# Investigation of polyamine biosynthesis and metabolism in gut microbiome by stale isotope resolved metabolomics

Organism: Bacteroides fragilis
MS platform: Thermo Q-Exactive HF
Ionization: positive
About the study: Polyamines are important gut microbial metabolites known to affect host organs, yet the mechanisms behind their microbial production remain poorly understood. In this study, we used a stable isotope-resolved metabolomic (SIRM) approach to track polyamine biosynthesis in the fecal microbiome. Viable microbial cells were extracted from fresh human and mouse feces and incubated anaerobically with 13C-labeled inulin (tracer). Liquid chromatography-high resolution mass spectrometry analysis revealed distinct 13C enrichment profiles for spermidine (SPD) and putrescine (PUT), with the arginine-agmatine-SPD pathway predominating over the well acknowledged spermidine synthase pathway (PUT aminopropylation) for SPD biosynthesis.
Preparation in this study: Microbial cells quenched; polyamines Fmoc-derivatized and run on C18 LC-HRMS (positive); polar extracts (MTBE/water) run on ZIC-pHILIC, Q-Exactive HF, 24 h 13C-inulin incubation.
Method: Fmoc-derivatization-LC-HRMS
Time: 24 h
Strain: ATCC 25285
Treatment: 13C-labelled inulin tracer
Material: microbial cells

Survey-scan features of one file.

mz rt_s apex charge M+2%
495.1802 553 2.7e6 - -
749.2204 553 2.2e6 1 -
851.3966 553 1.7e6 1 -
386.3630 553 1.5e6 - -
527.6938 553 1.4e6 2 -
394.0740 553 1.3e6 - -
419.3139 553 1.1e6 - -
765.1923 553 9.5e5 - -
706.2705 553 7.7e5 2 -
565.2338 554 4.4e6 2 -
460.2692 554 3.1e6 1 -
701.2825 554 3.0e6 - -
484.4361 554 2.7e6 1 -
520.7127 554 2.2e6 2 -
790.3146 554 2.0e6 1 84
697.2663 554 1.1e6 2 -
189.5545 554 9.9e5 - -
771.8401 554 8.2e5 - -
808.2769 554 8.2e5 - -
202.0788 555 2.1e6 - -
717.2480 555 7.1e6 1 15
179.0755 555 3.4e6 - -
144.0656 555 3.1e6 - -
279.2318 555 2.9e6 1 -
733.2205 555 2.8e6 1 -
703.2588 555 1.7e6 1 -
231.0826 555 8.4e5 - -
479.2029 555 8.2e5 - -
751.5825 555 8.0e5 - -
374.1346 556 4.6e6 - -
376.7968 556 2.9e6 - -
608.7389 556 2.6e6 2 -
690.2854 556 1.3e6 2 -
757.7655 556 1.3e6 2 -
496.1839 556 9.5e5 - -
305.1284 556 7.9e5 - -
741.7798 556 4.6e6 2 -
130.0864 556 3.3e6 - -
434.0488 556 3.0e6 - -
330.1100 556 2.4e6 - -
702.2868 556 1.3e6 - -
128.0708 556 1.1e6 - -
202.5801 556 8.3e5 - -
572.2066 557 3.6e6 2 -
103.0544 557 3.0e6 - -
785.2851 557 2.3e6 2 -
198.5596 557 1.9e6 - -
822.3181 557 1.5e6 2 -
416.3736 557 1.5e6 - -
436.0471 557 1.4e6 - -
84.0814 557 1.3e6 - -
804.2585 557 1.1e6 - -
418.2186 557 1.0e6 - -
390.1101 557 9.8e5 - -
373.3508 557 8.5e5 - -
588.1926 557 8.1e5 2 -
238.0863 557 8.0e5 - -
179.0700 557 1.3e6 - -
375.1398 557 1.0e6 - -
402.6331 558 2.9e6 2 -
374.3629 558 2.3e6 - -
179.0976 558 1.5e6 - -
375.1681 558 1.0e6 - -
434.2446 558 7.8e5 - -
604.2416 558 2.4e6 1 -
385.2122 558 2.2e6 - -
615.7110 558 2.0e6 2 -
659.2171 558 1.9e6 1 -
751.7825 558 1.7e6 2 -
708.2769 558 1.7e6 2 -
873.8007 558 1.6e6 - -
821.8171 558 1.4e6 - -
828.7903 558 1.2e6 2 -
233.0598 559 3.6e6 - -
538.7037 559 2.3e6 2 -
583.2627 559 2.2e6 - -
875.3035 559 1.3e6 - -
795.2874 559 1.0e6 - -
524.2754 559 8.0e5 - -
872.2957 560 4.4e6 2 -
543.2279 560 3.7e6 1 -
439.2231 560 1.4e6 - -
417.1790 560 8.1e5 - -
121.0587 560 2.7e6 - -
174.0762 560 2.6e6 - -
382.3677 560 2.2e6 - -
107.0422 560 8.4e5 - -
107.0405 560 7.9e5 - -
369.1302 561 3.9e6 2 -
524.2182 561 2.9e6 1 -
853.3220 561 2.4e6 1 -
582.2093 561 1.9e6 - -
142.0652 561 1.8e6 - -
179.2218 561 1.7e6 - -
795.7889 561 1.2e6 - -
336.3260 561 1.2e6 - -
405.1779 561 8.0e5 - -
383.1752 561 7.3e6 1 -
144.0808 561 7.2e6 - -
582.2596 561 4.8e6 - -
106.7893 561 2.9e6 - -
288.2534 561 2.8e6 - -
443.1599 561 2.7e6 - -
297.2425 561 2.3e6 - -
106.7916 561 2.2e6 - -
225.1023 561 1.9e6 - -
424.6204 561 1.7e6 - -
429.7333 561 1.5e6 - -
337.2348 561 1.5e6 - -
183.0802 561 1.4e6 - -
718.2806 561 1.4e6 2 -
426.6681 561 1.0e6 - -
466.4253 561 8.4e5 - -
732.2813 561 7.9e5 - -
465.1212 562 7.4e6 1 -
130.0653 562 6.8e6 - -
231.0765 562 6.1e6 - -
395.2328 562 3.8e6 1 -
170.0601 562 3.0e6 - -
182.0904 562 2.7e6 - -
184.0852 562 2.6e6 - -
77.0393 562 1.8e6 - -
395.1967 562 1.7e6 - -
805.2911 562 1.5e6 - -
115.0546 562 1.5e6 - -
121.1579 562 1.5e6 - -
761.7850 562 1.4e6 2 -
659.7189 562 1.4e6 - -
549.2076 562 1.3e6 - -
426.6558 562 1.2e6 - -
729.2856 562 1.2e6 - -
332.2794 562 1.1e6 - -
179.7815 562 9.9e5 - -
426.5572 562 9.7e5 - -
316.1697 562 7.9e6 1 -
203.0815 562 2.9e6 - -
79.0185 562 2.7e6 - -
304.8743 562 2.6e6 - -
383.1965 562 2.1e6 - -
839.2946 562 1.6e6 - -
427.6676 562 1.4e6 - -
160.0757 562 1.0e6 - -
138.0914 563 4.6e6 - -
143.0731 563 1.3e6 - -
723.3242 563 1.2e6 - -
132.0809 563 5.0e6 - -
399.1186 563 3.1e6 - -
77.0394 563 2.7e6 - -
187.0867 563 2.3e6 - -
772.2892 563 2.1e6 - -
160.0951 563 1.8e6 - -
384.1339 563 1.6e6 - -
177.0700 563 1.6e6 - -
120.6803 563 1.3e6 - -
244.2273 563 1.3e6 - -
342.1489 563 1.3e6 - -
131.0686 563 1.2e6 - -
178.3937 563 1.1e6 - -
304.8711 564 3.5e6 - -
299.1431 564 2.0e6 - -
805.7917 564 1.9e6 2 -
592.2116 564 1.8e6 2 -
405.2174 564 1.8e6 - -
493.1287 564 1.4e6 - -
838.7930 564 1.4e6 - -
459.2279 564 1.3e6 - -
176.0625 564 1.2e6 - -
129.0917 564 1.2e6 - -
240.0519 564 1.1e6 - -
80.1451 564 1.1e6 - -
116.0345 564 1.1e6 - -
80.1463 564 1.0e6 - -
90.0399 564 8.8e5 - -
79.9220 565 6.3e6 - -
79.9235 565 4.6e6 - -
224.2009 565 3.4e6 - -
80.0335 565 3.0e6 - -
426.1571 565 2.8e6 - -
102.0468 565 1.9e6 - -
80.0350 565 1.9e6 - -
738.2854 565 1.9e6 - -
229.1548 565 1.2e6 - -
121.0701 565 6.9e6 - -
121.0691 565 5.2e6 - -
179.0948 565 5.1e6 - -
123.0693 565 2.4e6 - -
425.1496 565 1.5e6 - -
121.4516 566 1.2e6 - -
363.1691 566 1.2e6 - -
447.1913 566 2.0e6 - -
95.0496 566 1.5e6 - -
88.0237 566 1.5e6 - -
497.2438 566 1.3e6 - -
885.4185 566 8.9e5 - -
379.6348 567 3.1e6 - -
121.1406 567 2.4e6 - -
195.0078 567 2.0e6 - -
183.0797 567 1.2e6 - -
891.2693 567 1.1e6 - -
182.2209 567 1.0e6 - -
279.1592 567 9.8e5 - -
182.0968 567 8.4e5 - -
387.1192 567 7.9e5 - -
90.0385 567 7.6e5 - -
738.7861 567 2.2e6 2 -
772.7902 567 1.4e6 - -
120.9885 567 1.3e6 - -
718.7813 567 8.5e5 - -
110.0203 568 2.4e6 - -
728.2827 568 2.3e6 2 -
558.7092 568 2.1e6 2 -
489.1791 568 2.1e6 1 -
121.0733 568 2.0e6 - -
179.1000 568 1.6e6 - -
178.9481 568 1.2e6 - -
476.2185 568 1.1e6 - -
117.0576 568 8.1e5 - -
400.1128 568 7.9e5 - -
376.7969 568 7.8e5 - -
377.1860 569 1.9e6 - -
292.1333 569 1.7e6 - -
737.2531 569 1.3e6 - -
336.3260 569 1.2e6 - -
566.6951 569 8.9e5 - -
296.2221 569 6.9e6 1 -
507.1893 569 3.1e6 1 -
771.7879 569 2.1e6 - -
548.7064 569 1.3e6 2 -
111.0206 569 1.3e6 - -
273.0757 569 1.1e6 - -
204.0479 569 9.0e5 - -
305.1285 570 4.7e6 1 -
102.0343 570 4.6e6 - -
179.0951 570 3.2e6 - -
228.0564 570 9.8e5 - -
529.1063 570 7.7e5 - -
337.1070 570 2.3e6 - -
213.0183 570 1.4e6 - -
625.7149 570 1.1e6 2 -
230.0920 570 1.0e6 - -
163.0390 570 9.2e5 - -
210.9801 570 8.3e5 - -
143.9969 571 1.1e6 - -
604.2432 571 1.1e6 - -
388.2016 571 4.2e6 - -
159.0289 571 2.0e6 - -
376.0580 571 1.5e6 - -
762.2867 571 1.1e6 2 -
491.0764 571 7.9e5 - -
379.1329 572 5.1e6 - -
211.1330 572 4.7e6 1 15
233.1286 572 3.4e6 1 -
233.0599 572 3.2e6 - -
513.1334 572 2.8e6 - -
125.9864 572 2.2e6 - -
121.0609 572 2.0e6 - -
167.0129 572 1.5e6 - -
236.0344 572 1.5e6 - -
444.1118 572 1.3e6 - -
261.1387 572 1.2e6 - -
219.1744 572 8.1e5 - -
412.6357 572 1.9e6 - -
467.1730 572 1.3e6 - -
369.1812 572 1.1e6 - -
686.2491 572 1.1e6 - -
727.7577 572 8.4e5 - -
559.7122 572 8.3e5 - -
123.0406 573 9.9e5 - -
182.9852 573 7.7e5 - -
550.2913 574 5.2e6 1 8
374.1364 574 3.3e6 1 -
380.1359 574 9.2e5 - -
208.5622 575 7.7e6 2 -
207.5431 575 2.8e6 - -
108.5368 575 8.4e5 - -
399.1703 575 1.7e6 - -
179.0944 575 1.6e6 - -
413.1379 575 8.9e5 - -
233.5615 576 1.3e6 - -
390.1103 576 1.1e6 - -
785.7843 576 8.7e5 - -
572.2732 577 3.8e6 1 -
352.1544 577 3.6e6 1 -
220.5718 577 2.6e6 - -
268.2272 577 1.6e6 - -
375.1680 577 1.5e6 - -
425.1054 577 1.3e6 - -
121.0608 577 1.2e6 - -
572.7071 577 1.1e6 2 -
348.1210 577 9.5e5 - -
84.0814 577 8.8e5 - -
390.1867 577 8.0e5 - -
752.2819 577 7.7e5 1 -
132.1020 577 4.9e6 - -
393.6322 577 1.9e6 - -
350.1498 577 1.9e6 - -
426.6337 577 7.6e5 - -
111.0395 578 4.7e6 - -
586.7037 578 1.3e6 2 -
431.2304 578 1.2e6 - -
766.2794 578 8.5e5 2 -
90.0555 578 2.3e6 - -
780.7789 578 1.7e6 - -
570.2133 578 9.7e5 - -
81.5213 578 8.2e5 - -
383.1286 578 7.6e5 - -
234.0676 579 4.7e6 2 -
467.1278 579 1.1e6 - -
222.5597 579 1.1e6 - -
621.2094 579 8.0e5 - -
814.2863 579 3.3e6 2 -
833.2851 579 1.7e6 2 -
428.1081 579 1.5e6 - -
407.1278 580 4.7e6 2 -
852.2589 580 1.2e6 - -
852.7909 580 9.4e5 - -
83.0326 580 7.8e5 - -
166.2350 580 7.9e5 - -
600.7012 581 6.2e6 - -
813.7807 581 3.7e6 1 -
795.7795 581 3.5e6 - -
120.0753 581 2.6e6 - -
777.3119 581 2.6e6 - -
620.2072 581 2.2e6 2 -
346.1711 581 1.5e6 - -
389.2054 581 1.1e6 - -
388.1252 581 1.1e6 - -
413.1456 581 8.4e5 - -
304.8707 581 4.9e6 - -
714.3249 581 3.5e6 - -
179.0698 581 1.6e6 - -
830.2234 581 1.4e6 - -
475.2208 581 1.2e6 - -
442.0738 581 1.1e6 - -
86.1432 581 9.0e5 - -
192.0655 582 2.6e6 - -
778.7872 582 2.4e6 - -
409.2487 582 2.3e6 1 -
357.2788 582 1.4e6 - -
796.2789 582 1.3e6 2 -
165.4682 582 1.1e6 - -
171.1129 582 1.1e6 - -
131.0493 583 7.5e6 - -
390.1357 583 6.7e6 2 -
179.0949 583 6.7e6 - -
583.7092 583 6.4e6 2 -
149.0599 583 5.9e6 - -
601.2030 583 5.8e6 - -
797.2843 583 4.3e6 1 -
107.0495 583 4.0e6 - -
165.0701 583 3.5e6 - -
146.9804 583 3.4e6 - -
167.0833 583 3.3e6 - -
743.3261 583 2.6e6 - -
224.1281 583 1.7e6 - -
175.0868 583 1.4e6 - -
148.0758 583 1.2e6 - -
193.6748 583 9.6e5 - -
385.2124 583 8.9e5 - -
128.0048 583 7.7e5 - -
813.2483 583 8.0e6 - -
777.2792 583 7.6e6 2 -
132.1063 583 3.2e6 - -
433.2122 583 2.6e6 - -
119.0732 583 1.4e6 - -
815.2527 583 1.2e6 - -
741.2783 583 1.0e6 - -
128.0024 583 7.8e5 - -
713.3220 584 6.9e6 - -
461.2073 584 3.0e6 - -
128.0497 584 1.9e6 - -
102.0469 584 1.4e6 - -
342.1492 584 1.3e6 - -
419.1368 584 9.9e5 - -
786.7879 584 8.2e5 - -
268.1820 584 7.7e5 - -
373.2028 584 7.7e5 - -
144.9822 584 8.2e6 - -
166.0780 584 5.5e6 - -
601.7046 584 2.2e6 - -
829.2208 584 2.1e6 - -
166.0732 584 2.0e6 - -
190.0864 584 1.8e6 - -
454.2418 584 1.4e6 - -
715.3287 584 1.3e6 - -
165.9381 584 1.0e6 - -
132.0527 584 1.0e6 - -
592.7135 584 8.6e5 - -
82.3684 584 8.5e5 - -
169.0761 584 7.9e5 - -
778.2841 585 5.0e6 - -
112.0761 585 4.2e6 - -
814.2469 585 4.0e6 - -
308.1645 585 1.7e6 - -
523.2116 585 1.2e6 - -
724.3593 585 1.1e6 - -
82.3672 585 1.1e6 - -
780.3974 585 9.9e5 - -
78.5912 585 9.8e5 - -
575.7207 585 9.1e5 - -
